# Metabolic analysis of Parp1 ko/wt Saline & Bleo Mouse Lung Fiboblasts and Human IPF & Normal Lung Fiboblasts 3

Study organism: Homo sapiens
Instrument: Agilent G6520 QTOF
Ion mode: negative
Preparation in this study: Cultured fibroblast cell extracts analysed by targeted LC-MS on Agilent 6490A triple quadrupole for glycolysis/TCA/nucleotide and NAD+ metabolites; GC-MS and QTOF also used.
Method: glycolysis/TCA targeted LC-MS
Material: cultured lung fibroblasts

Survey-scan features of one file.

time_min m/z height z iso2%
21.71 1034.993 6.8e2 - -
21.71 989.014 5.8e2 - -
21.71 535.080 5.7e2 - -
21.71 152.936 5.2e2 - -
21.71 130.087 5.0e2 - -
21.72 171.101 8.9e2 - -
21.72 143.107 6.9e2 - -
21.72 212.930 6.0e2 - -
21.72 196.904 5.8e2 - -
21.74 380.899 5.3e2 - -
21.76 294.992 8.9e2 - -
21.76 241.216 8.7e2 - -
21.76 329.919 6.8e2 - -
21.76 728.995 5.4e2 - -
21.76 92.927 5.2e2 - -
21.77 285.099 1.1e3 - -
21.79 364.889 8.1e2 - -
21.81 259.022 8.0e2 - -
21.81 195.029 7.0e2 - -
21.81 192.955 6.0e2 - -
21.81 299.001 5.3e2 - -
21.82 284.269 8.3e2 - -
21.82 208.073 5.2e2 - -
21.82 1177.237 5.1e2 - -
21.84 981.669 5.0e2 - -
21.86 978.971 6.3e2 - -
21.87 882.021 8.6e2 - -
21.87 176.983 6.7e2 - -
21.89 505.988 9.5e2 - -
21.89 134.894 7.6e2 - -
21.89 1034.982 5.4e2 - -
21.91 132.935 6.7e2 - -
21.92 984.003 1.1e3 - -
21.92 260.916 7.9e2 - -
21.92 396.863 6.9e2 - -
21.92 246.889 5.5e2 - -
21.94 311.909 7.6e2 - -
21.94 211.930 6.7e2 - -
21.94 272.882 6.3e2 - -
21.94 270.933 5.6e2 - -
21.96 1007.996 6.1e2 - -
21.96 248.041 5.8e2 - -
21.97 337.894 6.4e2 - -
21.99 176.043 9.7e2 - -
21.99 909.051 5.0e2 - -
22.01 198.955 5.5e2 - -
22.02 292.890 1.0e3 - -
22.04 285.097 1.1e3 - -
22.04 311.907 9.0e2 - -
22.04 171.137 7.7e2 - -
22.04 259.021 7.7e2 - -
22.04 152.937 5.9e2 - -
22.06 121.031 5.6e2 - -
22.06 197.806 5.0e2 - -
22.07 284.266 7.7e2 - -
22.09 299.003 6.4e2 - -
22.09 192.954 5.2e2 - -
22.11 287.914 6.2e2 - -
22.11 235.179 5.0e2 - -
22.12 396.868 6.0e2 - -
22.14 335.903 8.5e2 - -
22.14 255.821 6.2e2 - -
22.14 223.019 5.5e2 - -
22.16 256.233 1.1e3 - -
22.16 260.920 7.4e2 - -
22.16 1034.989 5.9e2 - -
22.16 338.897 5.3e2 - -
22.17 331.916 8.9e2 - -
22.17 310.899 6.5e2 - -
22.17 1080.000 5.9e2 - -
22.19 248.044 5.1e2 - -
22.21 227.201 5.6e2 - -
22.22 259.016 6.8e2 - -
22.24 314.908 1.2e3 - -
22.24 959.977 9.7e2 - -
22.24 285.097 9.5e2 - -
22.24 257.816 6.0e2 - -
22.26 194.908 1.1e3 - -
22.26 982.299 8.1e2 - -
22.26 284.269 7.1e2 - -
22.26 212.929 5.4e2 - -
22.32 856.975 5.3e2 - -
22.34 276.931 8.8e2 - -
22.34 259.020 7.2e2 - -
22.34 248.041 5.4e2 - -
22.37 128.035 1.2e3 - -
22.37 281.247 7.8e2 - -
22.37 396.863 7.0e2 - -
22.39 193.053 1.0e3 - -
22.41 311.910 9.5e2 - -
22.42 257.815 7.1e2 - -
22.42 235.180 5.5e2 - -
22.46 978.986 5.9e2 - -
22.46 1034.999 5.9e2 - -
22.46 709.940 5.2e2 - -
22.49 337.898 8.2e2 - -
22.51 152.936 6.4e2 - -
22.51 227.199 5.3e2 - -
22.57 284.264 8.1e2 - -
22.57 331.918 7.4e2 - -
22.57 171.101 6.0e2 - -
22.57 223.020 5.3e2 - -
22.59 115.075 8.8e2 - -
22.59 313.907 7.5e2 - -
22.61 285.100 1.2e3 - -
22.61 310.900 8.4e2 - -
22.61 311.906 7.7e2 - -
22.62 335.898 7.6e2 - -
22.64 332.915 1.2e3 - -
22.64 380.904 6.9e2 - -
22.64 196.901 5.0e2 - -
22.66 155.946 1.1e3 - -
22.66 192.955 7.5e2 - -
22.66 272.881 6.2e2 - -
22.67 857.979 8.3e2 - -
22.69 337.895 9.8e2 - -
22.69 294.992 7.2e2 - -
22.69 132.935 5.1e2 - -
22.71 194.904 1.0e3 - -
22.72 331.914 8.5e2 - -
22.72 337.899 7.2e2 - -
22.72 186.972 5.9e2 - -
22.72 246.889 5.6e2 - -
22.74 299.002 6.6e2 - -
22.76 152.939 6.5e2 - -
22.76 121.031 5.3e2 - -
22.77 285.098 1.1e3 - -
22.77 329.921 7.8e2 - -
22.77 176.983 6.7e2 - -
22.79 982.291 1.1e3 - -
22.79 1063.020 1.1e3 - -
22.79 693.971 5.7e2 - -
22.79 192.958 5.5e2 - -
22.79 227.203 5.0e2 - -
22.81 257.817 8.1e2 - -
22.81 143.106 7.1e2 - -
22.81 284.268 7.0e2 - -
22.81 263.053 6.1e2 - -
22.81 130.085 4.9e2 - -
22.84 196.904 5.9e2 - -
22.87 94.981 6.5e2 - -
22.89 177.039 5.1e2 - -
22.92 335.903 7.6e2 - -
22.92 211.931 5.4e2 - -
22.92 433.294 5.2e2 - -
22.92 263.050 5.0e2 - -
22.94 116.967 8.5e2 - -
22.97 219.844 5.9e2 - -
23.01 338.893 6.4e2 - -
23.01 255.824 6.3e2 - -
23.01 246.888 6.1e2 - -
23.02 195.031 6.1e2 - -
23.02 227.198 6.0e2 - -
23.02 171.100 5.9e2 - -
23.04 1010.024 6.3e2 - -
23.04 129.091 5.1e2 - -
23.06 256.233 1.1e3 - -
23.06 396.863 9.5e2 - -
23.06 173.076 5.9e2 - -
23.07 285.095 1.2e3 - -
23.07 116.971 9.9e2 - -
23.07 193.053 9.7e2 - -
23.07 276.929 9.1e2 - -
23.09 281.248 7.4e2 - -
23.09 171.137 6.4e2 - -
23.11 194.905 1.2e3 - -
23.11 380.904 6.9e2 - -
23.12 313.907 1.0e3 - -
23.12 176.045 9.9e2 - -
23.14 270.931 5.0e2 - -
23.16 440.871 8.7e2 - -
23.16 827.989 8.0e2 - -
23.16 305.019 6.7e2 - -
23.16 338.900 5.5e2 - -
23.17 856.978 6.5e2 - -
23.17 270.938 5.2e2 - -
23.17 248.043 5.2e2 - -
23.17 121.033 5.1e2 - -
23.19 194.908 1.1e3 - -
23.19 248.974 9.0e2 - -
23.19 259.019 6.6e2 - -
23.21 171.103 7.5e2 - -
23.22 287.908 7.1e2 - -
23.22 709.941 5.1e2 - -
23.24 257.818 7.6e2 - -
23.24 909.052 5.8e2 - -
23.27 287.911 5.8e2 - -
23.27 272.882 5.5e2 - -
23.29 156.946 1.2e3 - -
23.29 329.921 8.2e2 - -
23.29 284.266 7.9e2 - -
23.31 1080.019 5.9e2 - -
23.32 1034.988 7.5e2 - -
23.32 260.918 7.3e2 - -
23.32 581.957 6.8e2 - -
23.32 785.974 5.4e2 - -
23.32 121.030 5.1e2 - -
23.34 176.981 6.5e2 - -
23.34 299.002 6.0e2 - -
23.34 1007.997 5.5e2 - -
23.36 294.994 6.3e2 - -
23.36 227.198 6.1e2 - -
23.36 693.968 5.2e2 - -
23.39 176.045 1.0e3 - -
23.39 311.909 9.4e2 - -
23.39 94.979 5.3e2 - -
23.41 372.968 8.0e2 - -
23.42 335.899 8.9e2 - -
23.42 294.990 5.9e2 - -
23.44 380.905 6.3e2 - -
23.46 214.918 7.4e2 - -
23.47 234.920 1.1e3 - -
23.49 116.969 1.0e3 - -
23.51 440.871 8.7e2 - -
23.52 171.100 5.9e2 - -
23.54 115.075 6.5e2 - -
23.54 259.019 6.4e2 - -
23.57 156.944 1.2e3 - -
23.57 263.052 5.1e2 - -
23.59 260.919 9.5e2 - -
23.59 380.899 6.6e2 - -
23.61 487.285 6.2e2 - -
23.62 337.896 9.2e2 - -
23.62 364.890 5.2e2 - -
23.64 338.893 8.9e2 - -
23.64 827.991 8.4e2 - -
23.64 856.973 7.4e2 - -
23.64 310.899 7.1e2 - -
23.71 248.042 6.6e2 - -
23.71 257.820 5.3e2 - -
23.72 121.030 6.7e2 - -
23.74 292.890 1.2e3 - -
23.74 143.108 7.9e2 - -
23.76 263.055 5.1e2 - -
23.77 194.904 9.7e2 - -
23.77 248.973 9.3e2 - -
23.79 176.984 6.7e2 - -
23.79 192.957 6.1e2 - -
23.79 909.059 5.9e2 - -
23.81 755.975 7.6e2 - -
23.82 116.967 9.5e2 - -
23.82 329.920 6.9e2 - -
23.82 1010.018 5.8e2 - -
23.84 287.907 6.1e2 - -
23.86 194.907 1.2e3 - -
23.86 248.969 8.9e2 - -
23.86 299.000 5.6e2 - -
23.86 209.070 4.9e2 - -
23.89 331.915 7.2e2 - -
23.89 939.995 5.2e2 - -
23.92 313.904 7.0e2 - -
23.92 440.876 6.9e2 - -
23.92 299.004 6.5e2 - -
23.92 994.018 5.4e2 - -
23.96 276.931 9.9e2 - -
23.97 306.074 1.1e3 - -
23.97 212.929 5.0e2 - -
23.99 248.973 8.6e2 - -
23.99 709.943 5.5e2 - -
23.99 364.885 5.2e2 - -
24.01 194.904 9.0e2 - -
24.01 272.885 6.2e2 - -
24.01 192.958 5.8e2 - -
24.04 255.823 5.7e2 - -
24.06 176.043 9.1e2 - -
24.06 208.070 8.7e2 - -
24.07 194.939 6.8e2 - -
24.12 116.970 9.8e2 - -
24.12 856.980 7.3e2 - -
24.12 372.965 7.0e2 - -
24.12 248.043 7.0e2 - -
24.12 364.889 6.0e2 - -
24.12 152.936 5.8e2 - -
24.12 214.912 5.5e2 - -
24.14 130.085 6.6e2 - -
24.14 195.029 5.4e2 - -
24.16 984.002 1.2e3 - -
24.16 193.054 9.7e2 - -
24.16 785.980 8.9e2 - -
24.16 1008.003 8.0e2 - -
24.16 882.024 7.8e2 - -
24.16 281.248 7.2e2 - -
24.16 209.061 6.0e2 - -
24.16 263.049 5.6e2 - -
24.16 935.965 5.6e2 - -
24.16 177.038 5.5e2 - -
24.16 223.018 5.3e2 - -
24.17 314.907 1.2e3 - -
24.19 176.046 9.2e2 - -
24.19 338.897 8.6e2 - -
24.19 241.217 7.9e2 - -
24.19 173.077 6.0e2 - -
24.21 335.901 9.2e2 - -
24.21 121.029 6.4e2 - -
24.21 372.971 6.1e2 - -
24.21 785.971 6.1e2 - -
24.22 310.900 8.3e2 - -
24.22 440.870 7.4e2 - -
24.24 156.947 1.0e3 - -
24.24 160.842 5.3e2 - -
24.26 171.101 7.0e2 - -
24.26 186.970 6.3e2 - -
24.26 281.245 6.1e2 - -
24.29 115.074 5.2e2 - -
24.31 116.968 6.9e2 - -
24.31 272.880 6.8e2 - -
24.31 192.956 5.7e2 - -
24.32 176.044 9.3e2 - -
24.32 177.040 6.2e2 - -
24.36 257.818 6.5e2 - -
24.36 130.086 4.9e2 - -
24.41 313.906 8.7e2 - -
24.41 311.911 8.3e2 - -
24.41 116.970 7.3e2 - -
24.42 691.978 1.0e3 - -
24.42 241.215 6.5e2 - -
24.44 259.017 6.7e2 - -
24.44 176.983 5.2e2 - -
24.46 329.922 8.7e2 - -
24.47 259.919 1.2e3 - -
24.47 305.024 6.1e2 - -
24.49 276.932 8.9e2 - -
24.51 487.284 5.6e2 - -
24.54 263.057 6.1e2 - -
24.56 338.894 6.6e2 - -
24.56 94.980 5.1e2 - -
24.57 227.200 5.0e2 - -
24.59 263.053 6.3e2 - -
24.59 177.038 6.2e2 - -
24.61 285.095 1.1e3 - -
24.61 755.982 1.0e3 - -
24.61 856.973 7.0e2 - -
24.61 1080.011 6.2e2 - -
24.61 958.238 6.1e2 - -
24.61 152.939 5.5e2 - -
24.61 198.957 5.2e2 - -
24.62 1177.235 4.9e2 - -
24.64 176.982 6.4e2 - -
24.69 329.920 7.9e2 - -
24.69 380.904 5.8e2 - -
24.71 230.916 5.2e2 - -
24.72 186.972 7.1e2 - -
24.72 130.085 5.1e2 - -
24.74 306.075 9.9e2 - -
24.74 1010.022 6.6e2 - -
24.76 214.912 9.7e2 - -
24.76 856.983 5.4e2 - -
24.77 284.264 6.3e2 - -
24.77 134.894 5.3e2 - -
24.77 263.049 5.3e2 - -
24.81 223.020 5.1e2 - -
24.81 294.993 5.0e2 - -
24.82 176.043 1.1e3 - -
24.82 128.034 1.0e3 - -
24.82 337.897 8.9e2 - -
24.82 171.137 7.1e2 - -
24.82 211.932 6.4e2 - -
24.84 299.004 7.7e2 - -
24.84 173.076 5.8e2 - -
24.84 305.023 5.2e2 - -
24.86 272.880 5.5e2 - -
24.87 177.042 6.6e2 - -
24.87 487.291 5.2e2 - -
24.87 174.057 5.0e2 - -
24.89 248.042 7.1e2 - -
24.89 241.217 6.2e2 - -
24.91 981.678 6.7e2 - -
24.91 121.034 6.3e2 - -
24.94 284.270 5.3e2 - -
24.96 259.919 1.1e3 - -
24.97 984.005 1.1e3 - -
24.97 214.914 5.5e2 - -
24.99 1005.969 9.3e2 - -
24.99 272.884 6.5e2 - -
24.99 270.932 6.0e2 - -
24.99 728.992 6.0e2 - -
25.01 372.966 6.4e2 - -
25.04 331.917 1.0e3 - -
25.04 440.875 6.3e2 - -
25.06 248.971 9.6e2 - -
25.06 115.075 6.8e2 - -
25.06 284.265 6.2e2 - -
25.07 440.867 5.9e2 - -
25.09 116.969 9.5e2 - -
25.09 192.956 7.8e2 - -
25.11 194.907 1.0e3 - -
25.11 171.102 6.4e2 - -
25.11 260.915 6.2e2 - -
25.14 983.995 8.9e2 - -
25.14 364.892 5.0e2 - -
25.17 209.935 1.0e3 - -
25.17 331.913 9.0e2 - -
25.17 335.904 5.3e2 - -
25.19 152.939 6.0e2 - -
25.22 223.020 6.2e2 - -
25.22 272.880 5.9e2 - -
25.24 233.923 1.1e3 - -
25.24 263.046 5.3e2 - -
25.26 193.053 1.1e3 - -
25.26 581.956 6.8e2 - -
